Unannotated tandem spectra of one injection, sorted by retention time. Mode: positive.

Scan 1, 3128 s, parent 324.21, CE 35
S (above 30% of base peak): 268.15.

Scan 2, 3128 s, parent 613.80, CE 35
S (above 30% of base peak): 603.74, 595.37, 453.87, 596.44, 395.32, 573.18, 225.97, 455.19, 510.47, 563.29, 339.23. M (10-30%): 597.56, 352.94, 604.64, 383.26, 567.13.

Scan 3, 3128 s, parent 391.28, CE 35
S (above 30% of base peak): 149.08, 167.11, 357.18, 280.00. M (10-30%): 303.14, 361.34, 265.49, 243.02, 374.95, 343.27, 260.62. W (below 10%): 356.26, 229.41, 279.11.

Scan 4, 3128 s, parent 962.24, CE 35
S (above 30% of base peak): 408.65, 815.73, 703.20.

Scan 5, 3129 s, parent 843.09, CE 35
S (above 30% of base peak): 809.04, 309.82, 777.79, 825.12.

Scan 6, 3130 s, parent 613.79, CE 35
S (above 30% of base peak): 588.20, 577.23. M (10-30%): 585.69, 455.26, 578.62, 434.21, 596.18, 568.15.

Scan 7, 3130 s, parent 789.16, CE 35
S (above 30% of base peak): 771.57, 779.80, 729.31, 747.58. M (10-30%): 745.26, 605.61, 692.87, 377.39, 667.46.

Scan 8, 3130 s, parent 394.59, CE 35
S (above 30% of base peak): 349.48, 376.32, 339.16, 227.11, 316.22, 337.39, 362.61, 237.22, 352.75. M (10-30%): 377.50, 351.24, 365.71.

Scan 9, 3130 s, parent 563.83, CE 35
S (above 30% of base peak): 325.47, 546.35, 500.14, 547.51, 469.27, 313.72.

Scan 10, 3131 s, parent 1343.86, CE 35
S (above 30% of base peak): 1205.61.

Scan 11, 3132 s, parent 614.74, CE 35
S (above 30% of base peak): 571.56, 580.39, 596.16, 591.13, 597.65. M (10-30%): 596.95, 577.06, 303.23, 207.78, 551.84.

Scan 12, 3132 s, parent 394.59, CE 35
S (above 30% of base peak): 366.15, 328.99, 377.41, 210.72, 367.53, 349.46, 352.93, 175.21.

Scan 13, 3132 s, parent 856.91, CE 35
S (above 30% of base peak): 839.79, 809.97, 820.95, 838.73, 658.58, 306.51. M (10-30%): 780.23, 831.17, 739.14.

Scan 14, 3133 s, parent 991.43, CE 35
S (above 30% of base peak): 955.21, 974.23. M (10-30%): 683.68.

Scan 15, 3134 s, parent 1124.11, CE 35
S (above 30% of base peak): 837.00, 1106.01, 687.57, 1046.14, 632.59, 326.03.

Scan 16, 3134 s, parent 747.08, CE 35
S (above 30% of base peak): 683.05, 728.47, 323.35, 711.34. M (10-30%): 730.71.

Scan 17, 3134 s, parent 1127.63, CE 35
S (above 30% of base peak): 1110.79, 1107.97. M (10-30%): 525.94.

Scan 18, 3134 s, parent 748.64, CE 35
S (above 30% of base peak): 703.33, 712.07, 731.39, 485.83, 748.59.

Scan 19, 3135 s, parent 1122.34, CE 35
S (above 30% of base peak): 990.40, 890.06. M (10-30%): 778.46, 1122.39, 646.11. W (below 10%): 991.37, 746.35, 905.45, 566.23.

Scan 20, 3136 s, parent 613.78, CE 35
S (above 30% of base peak): 527.95, 513.56, 550.70.

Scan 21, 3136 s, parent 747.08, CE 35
S (above 30% of base peak): 727.22, 294.56, 732.71, 708.97, 530.11. M (10-30%): 602.20, 687.95, 739.73.

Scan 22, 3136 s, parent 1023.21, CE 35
S (above 30% of base peak): 891.14, 1023.05, 757.45, 746.37, 995.51. M (10-30%): 619.91, 271.12.

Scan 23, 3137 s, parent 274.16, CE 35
S (above 30% of base peak): 256.93. W (below 10%): 110.44.

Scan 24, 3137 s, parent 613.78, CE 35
S (above 30% of base peak): 595.47, 530.97, 596.77, 541.82. M (10-30%): 613.48.

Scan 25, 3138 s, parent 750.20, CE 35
S (above 30% of base peak): 732.36, 463.19, 441.44, 601.47.

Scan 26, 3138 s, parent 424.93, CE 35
S (above 30% of base peak): 406.26, 407.25, 389.20, 415.39. M (10-30%): 370.74, 365.32, 211.95, 381.22, 298.22, 201.37. W (below 10%): 286.24, 376.99, 304.73, 355.44, 277.21, 309.01, 245.12, 374.99, 209.28, 299.38, 416.48, 215.58.

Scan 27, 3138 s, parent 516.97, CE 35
S (above 30% of base peak): 314.69, 428.34, 419.10.

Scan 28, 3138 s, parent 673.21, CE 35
S (above 30% of base peak): 655.01, 613.73, 583.17, 441.14.

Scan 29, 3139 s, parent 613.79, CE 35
S (above 30% of base peak): 568.49, 595.23, 575.73.

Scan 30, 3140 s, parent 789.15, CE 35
S (above 30% of base peak): 770.43, 415.05, 633.66, 772.17, 721.04.

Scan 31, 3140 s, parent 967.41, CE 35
S (above 30% of base peak): 932.75, 574.93.

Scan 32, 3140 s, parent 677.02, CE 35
S (above 30% of base peak): 444.68, 659.64, 630.03. M (10-30%): 649.71, 618.39.

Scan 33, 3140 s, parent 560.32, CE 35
S (above 30% of base peak): 346.17, 542.97. W (below 10%): 251.01.

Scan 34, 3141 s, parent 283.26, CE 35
S (above 30% of base peak): 265.17. M (10-30%): 239.07, 209.01, 95.07, 109.03, 247.26, 132.91, 177.12, 178.98, 149.01. W (below 10%): 199.17, 241.66, 135.01, 223.28, 169.00, 221.13, 185.16, 189.19, 98.71, 195.22, 224.04, 255.27.

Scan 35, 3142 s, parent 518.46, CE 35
S (above 30% of base peak): 501.25, 490.97, 500.21, 481.97, 474.11, 512.75, 209.06, 518.79, 455.12, 425.87. M (10-30%): 461.39, 473.11.

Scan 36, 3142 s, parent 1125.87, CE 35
S (above 30% of base peak): 676.79, 1101.66, 719.04.

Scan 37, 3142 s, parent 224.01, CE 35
S (above 30% of base peak): 182.90. M (10-30%): 207.13, 224.18, 177.96. W (below 10%): 208.04.

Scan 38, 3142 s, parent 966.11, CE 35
S (above 30% of base peak): 784.31, 894.36, 947.78. M (10-30%): 436.13.

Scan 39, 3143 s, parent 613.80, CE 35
S (above 30% of base peak): 347.13, 503.06, 604.89, 308.86, 606.49, 369.00. M (10-30%): 595.60.

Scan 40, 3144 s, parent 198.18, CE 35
S (above 30% of base peak): 96.88, 83.06, 99.99, 125.07, 115.19, 66.97. M (10-30%): 120.97, 113.99, 109.16, 156.96, 106.70, 95.12, 116.02, 189.00, 163.05, 93.00, 139.27, 128.16, 123.98, 81.04, 69.16, 138.34.

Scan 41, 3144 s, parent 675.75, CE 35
S (above 30% of base peak): 557.29, 632.92, 658.64. M (10-30%): 666.95, 643.05.

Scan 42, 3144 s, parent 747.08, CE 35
S (above 30% of base peak): 738.77, 289.08.

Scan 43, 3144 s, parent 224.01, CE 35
S (above 30% of base peak): 182.96. M (10-30%): 207.09. W (below 10%): 206.00, 126.98, 208.20.

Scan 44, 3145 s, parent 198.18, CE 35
S (above 30% of base peak): 96.90, 82.94, 107.04, 120.98, 157.00, 180.04, 114.02, 111.09, 68.97, 95.04. M (10-30%): 156.01, 128.06, 99.98, 110.45, 135.00, 125.08, 108.98, 81.04, 85.88, 93.00. W (below 10%): 169.99, 123.10.

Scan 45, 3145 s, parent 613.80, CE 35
S (above 30% of base peak): 596.22. M (10-30%): 427.43, 455.39, 535.30, 604.43.

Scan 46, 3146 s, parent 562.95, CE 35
S (above 30% of base peak): 531.44, 544.74, 539.32, 517.22, 526.03. M (10-30%): 415.16, 515.82, 545.34, 543.80, 463.07, 545.95. W (below 10%): 416.02, 466.91, 522.06, 364.43.

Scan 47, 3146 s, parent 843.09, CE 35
S (above 30% of base peak): 498.20, 812.05, 842.74, 493.88. M (10-30%): 815.82, 807.32, 747.50, 597.62.

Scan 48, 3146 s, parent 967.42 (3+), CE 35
S (above 30% of base peak): 1975.13, 1943.76, 1906.36. M (10-30%): 1982.66, 1998.51, 1994.52, 1946.16, 1986.16, 1950.99. W (below 10%): 1926.22, 1924.46, 1935.30, 1921.99, 1956.30, 1863.55, 1874.92, 1917.65, 1988.29, 1923.81, 1972.30, 1957.04, 1993.30.

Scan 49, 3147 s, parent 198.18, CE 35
S (above 30% of base peak): 83.04, 70.80, 180.20, 107.02, 104.95, 123.83, 163.10, 81.16, 128.21, 96.98, 68.83, 125.17. M (10-30%): 121.13, 99.20, 110.89, 110.11, 99.97, 156.83.

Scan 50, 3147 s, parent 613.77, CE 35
S (above 30% of base peak): 387.85, 595.42.

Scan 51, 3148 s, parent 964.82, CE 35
S (above 30% of base peak): 651.99, 884.20, 950.42, 946.19, 657.21, 929.17, 947.37.

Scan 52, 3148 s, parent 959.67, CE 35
S (above 30% of base peak): 932.70, 527.98, 781.66. M (10-30%): 562.83.

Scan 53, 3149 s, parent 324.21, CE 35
S (above 30% of base peak): 268.13.

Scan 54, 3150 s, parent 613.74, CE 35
S (above 30% of base peak): 200.68, 345.35, 595.39. M (10-30%): 283.23, 505.26.

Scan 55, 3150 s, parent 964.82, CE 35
S (above 30% of base peak): 735.11.

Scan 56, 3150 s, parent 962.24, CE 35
S (above 30% of base peak): 932.47, 898.79, 903.62, 685.31, 944.98, 947.94, 655.60. M (10-30%): 403.44.

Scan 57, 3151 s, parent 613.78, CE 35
S (above 30% of base peak): 596.21.

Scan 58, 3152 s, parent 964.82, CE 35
S (above 30% of base peak): 724.20.

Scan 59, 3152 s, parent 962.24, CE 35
S (above 30% of base peak): 943.86, 778.29, 782.66. M (10-30%): 817.26.

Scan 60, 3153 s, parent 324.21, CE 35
S (above 30% of base peak): 268.15.

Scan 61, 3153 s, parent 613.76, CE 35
S (above 30% of base peak): 595.11, 596.22, 515.06, 598.70. M (10-30%): 593.42, 339.53, 294.11, 324.39, 499.00, 286.87, 358.21, 451.23. W (below 10%): 568.87, 421.13, 577.74.

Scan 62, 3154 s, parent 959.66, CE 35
S (above 30% of base peak): 869.19, 579.86.

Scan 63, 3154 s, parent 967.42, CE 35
S (above 30% of base peak): 843.21.

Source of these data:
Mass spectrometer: LTQ-FT (Thermo Fisher Scientific)
Sample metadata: blank injection
Study: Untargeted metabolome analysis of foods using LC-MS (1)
